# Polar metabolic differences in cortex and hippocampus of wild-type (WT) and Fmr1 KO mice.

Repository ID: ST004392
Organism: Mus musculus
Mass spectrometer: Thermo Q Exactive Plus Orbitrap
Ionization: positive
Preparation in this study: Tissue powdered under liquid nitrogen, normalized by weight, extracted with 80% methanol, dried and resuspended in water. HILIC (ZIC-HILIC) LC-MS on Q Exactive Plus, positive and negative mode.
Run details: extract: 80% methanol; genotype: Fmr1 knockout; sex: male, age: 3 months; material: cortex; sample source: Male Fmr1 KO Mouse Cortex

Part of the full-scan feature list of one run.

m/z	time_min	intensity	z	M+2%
149.023	6.16	1.1e6	-	-
282.119	6.21	4.9e6	1	-
157.061	6.21	2.0e6	-	-
171.113	6.21	1.5e6	-	-
139.050	6.21	1.1e6	1	-
112.051	6.23	4.3e7	1	-
487.178	6.23	1.9e7	1	4
88.076	6.23	3.2e6	-	-
224.128	6.23	2.1e6	-	-
266.074	6.23	1.5e6	1	-
244.093	6.26	1.2e7	1	-
74.097	6.26	3.9e6	-	-
104.107	6.28	9.4e6	-	-
157.079	6.28	4.2e6	-	-
113.000	6.28	3.8e6	-	-
155.154	6.28	1.9e6	-	-
187.037	6.28	1.8e6	1	-
185.111	6.28	1.7e6	-	-
215.154	6.28	1.6e6	-	-
156.042	6.28	9.5e5	-	-
157.061	6.35	3.0e6	1	-
170.092	6.38	4.0e6	-	-
224.113	6.38	2.4e6	1	-
148.097	6.38	1.6e6	1	-
206.102	6.38	7.8e5	-	-
186.076	6.40	1.0e6	-	-
104.071	6.43	4.8e6	1	-
114.066	6.43	2.6e6	-	-
204.087	6.50	2.0e6	-	-
124.087	6.50	1.2e6	-	-
130.086	6.55	7.2e6	1	-
170.092	6.55	6.9e6	1	-
113.108	6.55	3.2e6	-	-
84.081	6.55	1.6e6	1	-
175.071	6.55	8.0e5	-	-
72.081	6.57	8.2e6	1	-
244.079	6.60	2.1e6	1	-
166.072	6.62	1.6e6	1	-
234.077	6.62	1.1e6	1	-
157.079	6.69	3.7e6	-	-
215.154	6.69	1.8e6	-	-
185.111	6.69	1.7e6	-	-
155.154	6.69	1.6e6	-	-
117.074	6.74	6.2e6	-	-
162.112	6.79	1.6e7	-	-
284.099	6.79	7.4e6	1	-
116.071	6.81	1.4e8	1	-
152.057	6.81	1.3e7	1	-
241.154	6.81	8.1e6	1	-
198.089	6.81	6.2e6	1	-
322.055	6.81	2.5e6	1	8
589.172	6.81	1.2e6	1	-
306.081	6.84	5.0e6	1	-
146.118	6.84	3.6e6	-	-
160.133	6.84	2.9e6	-	-
70.066	6.86	9.4e6	1	-
117.074	6.86	8.5e6	1	-
116.067	6.86	9.8e5	-	-
170.092	6.88	5.9e6	-	-
160.097	6.88	9.7e5	-	-
231.170	6.91	3.3e6	1	-
157.079	6.96	1.6e6	-	-
229.154	7.00	3.1e6	1	-
162.112	7.03	3.3e8	-	-
182.081	7.03	1.3e7	1	-
136.076	7.03	5.4e6	1	-
165.054	7.03	4.3e6	1	-
88.076	7.03	3.0e6	-	-
123.044	7.03	2.2e6	1	-
147.044	7.03	1.3e6	-	-
119.049	7.03	1.3e6	1	-
91.055	7.03	1.2e6	1	-
143.081	7.05	1.8e6	1	-
161.092	7.05	1.1e6	-	-
190.144	7.05	1.1e6	-	-
146.081	7.10	4.1e6	1	-
88.076	7.12	3.0e6	-	-
122.081	7.12	9.0e5	-	-
175.058	7.12	7.8e5	-	-
162.121	7.15	3.2e6	1	94
162.123	7.15	1.3e6	-	-
147.121	7.17	4.9e6	1	-
87.044	7.17	7.4e5	-	-
162.112	7.20	5.3e8	1	1
160.133	7.20	2.9e7	1	4
74.097	7.20	2.9e6	-	-
163.110	7.20	1.9e6	-	-
102.092	7.20	1.6e6	-	-
118.086	7.22	4.5e6	-	-
385.128	7.22	3.3e6	1	5
197.090	7.24	9.4e5	-	-
162.125	7.24	8.1e5	-	-
146.118	7.27	7.2e7	1	-
147.121	7.27	5.9e6	1	-
162.119	7.27	4.1e6	-	-
157.080	7.27	1.3e6	-	-
173.092	7.27	9.0e5	-	-
175.108	7.29	7.3e6	1	-
162.118	7.29	3.2e6	-	-
87.045	7.29	9.2e5	-	-
162.107	7.34	1.8e6	1	-
166.053	7.34	1.1e6	-	-
114.066	7.36	2.0e6	-	-
74.097	7.39	3.6e6	-	-
574.094	7.39	2.7e6	1	-
276.144	7.41	1.4e6	1	-
123.055	7.43	2.1e6	-	-
157.079	7.46	1.9e6	1	-
215.154	7.46	1.5e6	-	-
185.111	7.46	1.1e6	-	-
113.108	7.48	2.3e6	-	-
247.058	7.48	2.1e6	1	-
98.985	7.51	1.9e6	-	-
118.086	7.56	6.6e6	-	-
241.129	7.56	4.2e6	1	-
259.092	7.56	9.9e5	1	-
201.016	7.58	2.5e6	1	-
300.165	7.58	9.1e5	1	-
222.998	7.58	8.3e5	-	-
277.089	7.58	8.3e5	1	-
118.087	7.65	6.9e6	-	-
248.113	7.65	8.6e5	1	-
205.068	7.68	1.6e6	1	-
191.103	7.75	5.1e6	1	-
380.112	7.75	2.2e6	1	-
332.095	7.75	1.4e6	1	-
132.077	7.77	4.7e7	1	-
104.107	7.77	7.3e6	-	-
280.092	7.77	1.4e6	-	-
90.055	7.77	9.8e5	-	-
666.132	7.80	4.7e6	1	7
768.122	7.80	8.3e5	-	-
74.061	7.80	7.8e5	-	-
274.092	7.82	5.6e6	1	-
336.087	7.82	2.1e6	1	-
333.569	7.82	8.1e5	-	-
258.092	7.82	7.8e5	-	-
310.113	7.84	5.1e6	1	-
292.102	7.84	3.4e6	1	-
174.087	7.84	1.7e6	-	-
362.083	7.84	1.7e6	1	-
184.073	7.84	1.6e6	-	-
259.107	7.84	1.1e6	-	-
255.145	7.84	1.0e6	-	-
258.110	7.87	2.9e8	1	1
158.096	7.87	1.5e6	-	-
104.107	7.89	1.2e7	1	-
118.086	7.89	6.4e6	-	-
157.079	7.89	4.8e6	-	-
155.154	7.89	3.0e6	-	-
215.154	7.89	2.1e6	-	-
139.123	7.89	2.1e6	-	-
111.092	7.89	2.0e6	-	-
185.111	7.89	1.6e6	-	-
102.055	7.89	1.2e6	-	-
515.212	7.89	1.1e6	1	-
133.074	7.92	1.0e7	-	-
114.066	7.92	8.5e6	-	-
74.061	7.92	1.6e6	-	-
258.121	7.92	1.3e6	-	-
110.072	7.92	1.2e6	-	-
120.066	7.94	4.2e6	-	-
156.077	7.94	3.5e6	-	-
284.106	7.94	9.2e5	-	-
125.000	7.94	7.4e5	-	-
343.164	7.99	1.1e6	-	-
695.131	7.99	8.2e5	-	-
348.070	8.03	4.4e7	1	2
133.080	8.06	7.3e7	-	-
389.179	8.06	5.4e6	1	-
136.062	8.06	2.6e6	-	-
479.139	8.08	3.8e6	-	-
132.068	8.08	3.7e6	-	-
129.066	8.11	1.0e6	-	-
132.096	8.11	9.0e5	-	-
132.067	8.13	5.0e6	-	-
132.070	8.13	4.4e6	-	-
132.088	8.13	4.1e6	-	-
132.090	8.13	2.0e6	-	-
795.183	8.13	8.7e5	-	-
132.071	8.15	1.5e7	-	-
132.062	8.15	4.1e6	-	-
134.083	8.15	1.6e6	-	-
87.056	8.15	8.0e5	-	-
90.055	8.18	4.7e7	1	-
115.070	8.18	1.1e6	-	-
480.142	8.18	7.9e5	-	-
132.126	8.20	2.1e6	-	-
132.077	8.25	2.0e9	1	-
90.055	8.25	4.5e7	-	-
263.146	8.25	4.0e7	1	-
133.074	8.25	2.3e7	1	-
525.285	8.25	1.1e6	-	-
115.050	8.25	9.3e5	-	-
114.066	8.27	2.1e7	-	-
126.022	8.29	4.7e6	-	-
132.085	8.32	3.5e6	-	-
664.116	8.34	4.0e6	1	-
332.561	8.34	9.8e5	-	-
132.072	8.36	1.4e7	-	-
84.045	8.41	3.3e7	-	-
128.018	8.41	5.0e6	-	-
132.093	8.41	2.3e6	-	-
217.129	8.41	1.4e6	-	-
129.066	8.44	6.0e6	1	-
104.071	8.44	2.1e6	-	-
83.061	8.44	1.3e6	-	-
230.096	8.44	9.2e5	-	-
101.071	8.46	3.9e6	1	-
86.060	8.46	2.4e6	-	-
261.144	8.46	2.0e6	1	-
147.076	8.48	1.8e8	1	1
148.080	8.48	1.1e7	1	-
126.017	8.48	1.4e6	-	-
120.066	8.48	1.4e6	-	-
130.050	8.51	1.6e8	1	1
74.097	8.51	2.2e6	-	-
85.048	8.51	2.0e6	-	-
522.120	8.51	1.7e6	1	12
133.061	8.51	1.3e6	-	-
110.027	8.51	9.5e5	-	-
647.134	8.51	7.6e5	-	-
146.092	8.53	8.7e6	1	-
501.066	8.53	5.3e6	1	17
148.060	8.53	4.6e6	-	-
148.073	8.53	1.7e6	-	-
147.072	8.53	1.2e6	-	-
190.071	8.53	1.2e6	-	-
126.022	8.55	2.0e8	1	5
104.071	8.55	5.5e7	1	-
251.036	8.55	1.4e7	1	9
626.080	8.55	2.7e6	1	21
376.051	8.55	2.3e6	1	14
127.021	8.55	1.9e6	-	-
87.045	8.58	2.9e7	-	-
86.061	8.58	2.3e7	1	-
751.094	8.58	9.8e5	-	-
127.019	8.58	9.8e5	-	-
108.012	8.60	4.5e6	-	-
126.018	8.60	1.5e6	-	-
683.134	8.62	7.7e5	1	21
104.071	8.65	1.4e8	1	-
87.045	8.65	5.8e7	-	-
86.061	8.65	4.8e7	1	-
102.055	8.65	3.6e6	-	-
523.104	8.65	9.5e5	-	-
233.059	8.65	8.6e5	-	-
128.018	8.69	6.1e6	-	-
227.114	8.72	7.2e6	1	-
179.048	8.72	2.2e6	-	-
104.071	8.74	1.7e8	1	-
87.044	8.74	7.2e7	1	-
308.091	8.74	6.9e7	1	5
80.050	8.74	1.1e6	-	-
156.077	8.76	4.6e6	-	-
86.060	8.79	6.0e7	1	-
148.053	8.79	8.3e5	-	-
84.045	8.81	2.8e7	-	-
399.144	8.81	9.9e6	1	4
250.093	8.81	9.2e5	-	-
106.075	8.81	8.6e5	-	-
87.044	8.83	6.4e7	1	1
86.061	8.83	5.3e7	1	-
88.040	8.83	6.0e6	-	-
104.075	8.83	1.0e6	-	-
116.034	8.86	2.5e6	-	-
198.053	8.86	8.7e5	-	-
110.072	8.88	2.8e6	-	-
118.061	8.88	1.8e6	-	-
184.073	8.91	3.6e8	1	1
367.139	8.91	5.8e6	1	-
216.063	8.91	4.3e6	-	-
88.076	8.91	2.3e6	-	-
106.050	8.91	2.2e6	1	-
125.000	8.91	2.1e6	-	-
86.097	8.91	1.5e6	-	-
178.123	8.91	1.5e6	1	-
185.071	8.91	1.4e6	-	-
148.054	8.93	1.2e6	-	-
148.065	8.93	9.5e5	-	-
84.045	8.95	3.8e7	-	-
156.077	8.95	1.5e7	-	-
184.066	8.95	2.8e6	-	-
98.985	8.95	2.0e6	-	-
262.050	8.98	4.1e6	-	-
148.060	9.00	1.8e8	1	1
84.045	9.00	4.0e7	-	-
102.055	9.00	1.4e7	1	-
149.064	9.00	1.0e7	1	-
159.076	9.00	5.9e6	-	-
131.053	9.00	3.9e6	1	-
106.050	9.00	2.4e6	-	-
198.037	9.00	1.3e6	-	-
184.062	9.00	1.1e6	-	-
131.034	9.00	7.7e5	-	-
176.055	9.02	2.8e7	1	1
158.045	9.02	1.5e7	1	-
249.054	9.02	1.1e6	-	-
134.045	9.05	3.6e7	1	1
88.040	9.05	9.3e6	1	-
110.072	9.05	6.8e6	1	-
116.034	9.05	4.1e6	1	-
156.077	9.07	2.3e7	1	1
241.129	9.07	1.0e7	1	-
118.061	9.07	7.6e6	1	-
176.103	9.07	6.1e6	1	-
162.076	9.07	4.4e6	1	-
74.024	9.07	2.0e6	-	-
223.119	9.07	1.7e6	1	-
428.036	9.09	1.2e7	1	3
144.066	9.09	2.2e6	1	-
489.114	9.16	7.8e6	1	3
147.076	9.19	9.8e6	-	-
112.051	9.19	1.1e6	-	-
138.055	9.21	1.0e6	-	-
276.119	9.23	2.1e7	1	1
118.086	9.23	5.4e6	1	-
232.129	9.26	2.9e6	-	-
212.043	9.26	2.4e6	1	-
275.052	9.26	2.0e6	1	-
204.087	9.26	1.4e6	1	-
147.076	9.28	1.5e7	-	-
133.080	9.28	7.1e6	1	-
258.110	9.28	4.7e6	-	-
162.112	9.28	4.5e6	-	-
126.103	9.28	3.3e6	1	-
90.055	9.28	3.2e6	-	-
133.074	9.28	1.8e6	-	-
116.071	9.28	1.2e6	-	-
325.043	9.28	1.2e6	1	-
111.092	9.28	8.3e5	-	-
192.032	9.31	3.5e6	-	-
146.027	9.31	1.9e6	1	-
109.076	9.31	1.7e6	1	-
608.088	9.31	1.1e6	-	-
277.139	9.43	2.9e6	1	-
231.097	9.47	1.3e6	1	-
490.073	9.50	9.4e5	1	-
212.095	9.52	1.1e7	-	-
137.046	9.52	3.9e6	-	-
283.045	9.55	3.6e6	1	-
349.054	9.55	3.2e6	1	-
142.026	9.57	1.9e7	1	1
133.080	9.67	5.9e6	-	-
258.110	9.67	4.9e6	-	-
162.112	9.67	3.8e6	-	-
90.055	9.67	2.7e6	-	-
126.022	9.67	2.2e6	-	-
233.149	9.71	1.6e6	-	-
144.982	9.76	1.3e6	-	-
104.107	9.81	1.7e7	-	-
233.113	9.83	2.8e6	1	-
223.075	9.86	1.4e6	-	-
709.791	9.86	1.1e6	-	-
74.097	9.88	3.6e6	-	-
324.059	9.88	1.8e6	-	-
709.934	9.88	1.6e6	-	-
710.077	9.88	1.5e6	-	-
447.067	9.88	1.4e6	1	-
621.193	9.88	9.4e5	-	-
104.107	9.90	1.0e8	-	-
621.569	9.90	1.4e6	-	-
112.051	9.90	9.2e5	-	-
437.133	9.93	1.7e6	1	-
260.197	9.95	1.7e6	1	-
621.318	9.95	1.2e6	-	-
710.220	9.95	1.2e6	-	-
710.363	9.95	7.7e5	-	-
213.098	9.98	8.3e5	-	-
104.107	10.02	2.6e8	-	-
316.079	10.02	1.2e6	1	-
508.002	10.05	2.1e6	1	-
205.155	10.05	1.7e6	1	-
621.443	10.05	1.1e6	-	-
359.084	10.07	2.5e6	1	-
405.009	10.07	2.0e6	-	-
104.110	10.09	2.4e6	-	-
104.111	10.09	2.2e6	-	-
203.052	10.12	1.7e6	1	-
104.107	10.14	2.8e8	1	-
105.110	10.14	1.7e7	1	-
144.982	10.14	9.9e5	-	-
132.077	10.19	8.2e6	-	-
327.080	10.19	3.6e6	1	-
118.086	10.19	3.5e6	-	-
157.079	10.19	1.2e6	-	-
343.054	10.19	9.8e5	-	-
291.130	10.21	8.7e5	-	-
104.112	10.26	1.1e6	-	-
364.065	10.28	1.2e7	1	2
152.057	10.31	3.3e6	1	-
350.155	10.36	8.4e6	1	2
305.098	10.38	2.4e7	1	2
148.060	10.38	1.5e7	1	-
175.144	10.38	2.0e6	1	-
631.170	10.38	1.4e6	1	-
242.642	10.38	1.2e6	-	-
287.087	10.38	1.1e6	1	-
366.151	10.40	3.1e6	1	-
277.103	10.43	9.7e6	1	2
